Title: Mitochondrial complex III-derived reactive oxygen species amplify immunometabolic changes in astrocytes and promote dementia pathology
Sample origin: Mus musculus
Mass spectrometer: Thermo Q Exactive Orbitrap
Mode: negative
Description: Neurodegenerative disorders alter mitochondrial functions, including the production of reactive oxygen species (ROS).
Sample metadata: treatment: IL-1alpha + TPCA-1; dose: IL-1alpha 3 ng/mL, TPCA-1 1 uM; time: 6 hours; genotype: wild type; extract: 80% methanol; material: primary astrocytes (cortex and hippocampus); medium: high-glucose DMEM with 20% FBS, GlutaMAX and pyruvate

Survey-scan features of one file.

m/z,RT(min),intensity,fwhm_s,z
192.029,2.57,6.8e4,18,-
341.036,2.57,6.4e4,19,-
329.190,2.57,4.7e4,14,-
314.017,2.59,1.8e5,18,-
316.014,2.59,6.8e4,18,-
201.113,2.59,6.1e4,13,-
201.047,2.59,4.4e4,17,-
248.080,2.59,3.0e4,21,-
177.092,2.63,4.2e4,15,-
277.017,2.63,3.7e4,10,-
227.129,2.63,2.7e4,39,-
287.222,2.63,2.6e4,23,-
215.165,2.65,1.3e5,14,-
183.004,2.65,3.4e4,10,-
599.320,2.65,2.6e4,23,-
271.985,2.65,2.4e4,8,-
173.118,2.70,5.7e4,16,-
522.283,2.70,3.2e4,26,-
524.299,2.70,2.5e4,31,-
211.097,2.72,1.7e5,13,1
619.288,2.72,2.5e4,26,-
239.032,2.74,3.3e4,9,-
121.041,2.76,2.8e4,8,-
221.118,2.78,3.1e4,14,-
351.033,2.80,9.5e4,12,1
139.023,2.80,2.5e4,22,-
226.018,2.83,6.1e4,9,-
281.059,2.85,7.6e4,12,2
168.103,2.85,6.5e4,8,-
301.107,2.87,8.2e4,11,-
185.118,2.87,8.1e4,21,-
235.120,2.87,6.0e4,11,-
303.104,2.87,3.0e4,8,-
121.040,2.87,2.6e4,15,-
201.149,2.89,8.8e4,8,-
301.157,2.89,5.5e4,13,-
329.169,2.89,2.4e4,12,-
175.097,2.91,2.9e5,7,-
159.102,2.91,1.9e5,5,-
171.102,2.91,1.8e5,25,1
188.039,2.91,1.0e5,5,-
245.139,2.91,5.0e4,7,-
203.002,2.91,3.9e4,20,-
213.113,2.91,3.7e4,9,-
229.144,2.91,3.0e4,11,-
197.082,2.91,2.6e4,12,-
448.306,2.94,3.0e5,12,1
145.087,2.94,8.7e4,7,-
272.124,2.94,3.4e4,9,-
187.134,2.94,3.3e4,18,-
347.244,2.94,2.9e4,5,-
204.124,2.96,5.7e4,13,-
228.160,2.98,2.5e4,7,-
112.981,3.03,5.5e4,5,-
167.836,3.03,3.1e4,185,-
117.004,3.03,2.5e4,168,-
112.982,3.05,1.1e5,5,-
211.010,3.05,8.1e4,17,-
159.015,3.05,6.5e4,180,-
514.283,3.05,3.6e4,19,-
154.928,3.05,2.4e4,119,-
200.056,3.09,2.4e4,166,-
239.997,3.11,4.5e4,17,-
172.991,3.13,2.8e5,17,1
112.990,3.13,1.5e5,18,-
112.954,3.13,4.0e4,15,-
182.046,3.15,2.2e5,26,1
226.978,3.15,1.4e5,15,-
170.944,3.15,8.0e4,18,-
152.978,3.15,4.1e4,17,-
103.976,3.15,2.8e4,13,-
194.988,3.18,1.2e5,19,-
248.960,3.18,5.3e4,13,-
172.941,3.18,2.9e4,14,-
197.963,3.20,1.7e5,14,-
156.912,3.22,1.6e5,6,-
112.981,3.22,1.4e5,18,-
101.981,3.22,4.5e4,32,-
194.046,3.22,2.5e4,56,-
112.989,3.24,1.2e5,19,-
163.040,3.24,7.3e4,42,-
112.991,3.24,5.4e4,19,-
165.979,3.28,7.4e4,15,-
74.962,3.32,2.9e4,123,-
162.894,3.37,3.5e4,21,-
120.901,3.37,3.5e4,20,-
119.947,3.39,2.9e5,160,-
183.102,3.39,1.1e5,39,-
121.944,3.39,9.7e4,164,-
121.041,3.41,7.7e4,23,-
118.904,3.43,9.5e4,20,-
160.897,3.43,4.1e4,18,-
115.076,3.46,2.8e5,59,-
116.907,3.46,9.0e4,20,-
304.078,3.50,4.4e4,24,-
94.925,3.52,5.8e4,153,-
277.059,3.56,1.7e5,24,1
92.928,3.56,9.1e4,153,-
241.083,3.61,1.2e5,25,1
301.104,3.61,6.6e4,25,-
279.056,3.63,5.4e4,24,-
121.041,3.65,3.8e4,44,-
156.965,3.65,3.7e4,167,-
222.937,3.67,4.9e4,149,-
182.988,3.70,4.6e4,184,-
100.946,3.72,1.9e5,15,-
165.078,3.72,4.5e4,23,-
149.061,3.74,7.3e4,40,-
188.986,3.81,1.6e5,15,-
204.034,3.96,3.8e4,32,-
105.019,3.99,7.1e4,13,-
281.124,3.99,2.7e4,46,-
159.066,4.01,1.3e5,24,-
202.108,4.01,9.2e4,37,-
236.093,4.05,5.5e4,29,-
207.085,4.05,3.2e4,28,-
206.082,4.16,2.2e5,28,-
138.056,4.16,3.6e4,172,-
204.043,4.18,1.6e5,18,1
150.056,4.18,1.5e5,20,-
131.071,4.18,1.2e5,30,-
250.069,4.18,2.4e4,18,-
147.012,4.21,3.1e4,20,-
165.055,4.27,9.3e4,30,-
169.087,4.36,8.3e4,26,-
217.108,4.36,2.9e4,30,-
371.059,4.40,2.1e5,24,1
473.007,4.40,4.0e4,21,-
391.005,4.40,3.9e4,20,-
432.989,4.43,5.8e4,20,-
729.087,4.43,5.4e4,14,1
517.042,4.43,4.1e4,20,-
172.830,4.43,2.6e4,104,-
173.118,4.45,4.6e4,50,-
88.264,4.45,3.3e4,16,-
375.030,4.47,2.1e5,21,1
411.007,4.47,1.7e5,21,1
435.052,4.47,1.4e5,20,1
447.078,4.47,6.7e4,18,1
457.034,4.49,1.0e5,22,1
438.026,4.49,6.4e4,22,1
353.026,4.49,4.9e4,20,-
495.060,4.49,4.2e4,20,-
116.043,4.49,3.2e4,28,-
290.063,4.53,6.4e4,16,-
263.044,4.56,2.2e5,19,1
105.019,4.56,7.3e4,13,-
372.156,4.58,4.9e4,74,-
168.999,4.58,3.1e4,60,-
227.067,4.60,1.6e5,17,1
287.088,4.62,7.1e4,17,-
183.066,4.62,2.8e4,29,-
105.019,4.67,7.1e4,8,-
162.023,4.69,2.7e4,19,-
105.019,4.78,7.0e4,11,-
241.018,4.80,3.7e4,147,-
158.082,4.82,2.2e5,21,-
323.021,4.87,3.5e4,70,-
464.301,4.87,3.1e4,24,-
220.944,4.87,2.7e4,214,-
128.018,4.89,4.1e4,21,-
286.973,4.89,2.8e4,88,-
204.970,4.91,6.2e4,207,-
141.011,4.91,2.5e4,180,-
159.102,4.96,4.0e4,24,-
220.065,4.96,3.4e4,23,-
248.096,5.07,2.7e4,16,-
105.019,5.09,6.8e4,15,-
149.028,5.11,3.3e4,13,-
188.093,5.14,6.5e4,17,-
122.033,5.20,4.4e4,28,-
201.035,5.20,2.4e4,17,-
249.063,5.27,1.1e5,19,1
260.054,5.27,6.2e4,13,-
134.061,5.27,5.3e4,15,-
236.009,5.27,4.9e4,13,-
263.028,5.27,4.7e4,15,-
200.033,5.29,3.1e4,15,-
201.035,5.32,2.6e4,8,-
106.041,5.34,2.7e5,85,-
118.041,5.34,4.0e4,101,-
246.981,5.36,8.7e4,223,-
92.025,5.36,7.7e4,81,-
160.907,5.36,2.4e4,76,-
121.041,5.38,2.9e4,73,-
122.025,5.40,3.5e5,11,-
174.023,5.43,6.3e4,27,-
188.035,5.43,6.1e4,16,-
120.057,5.43,3.2e4,123,-
135.020,5.45,7.9e4,81,-
198.088,5.47,3.6e5,15,1
118.969,5.47,9.3e4,223,-
116.972,5.49,2.7e5,224,-
122.025,5.52,3.4e5,7,-
130.041,5.52,3.0e4,93,-
91.030,5.54,8.4e4,74,-
153.981,5.54,6.5e4,27,-
141.011,5.54,2.7e4,27,-
234.080,5.56,2.5e5,13,1
194.046,5.58,4.6e4,19,-
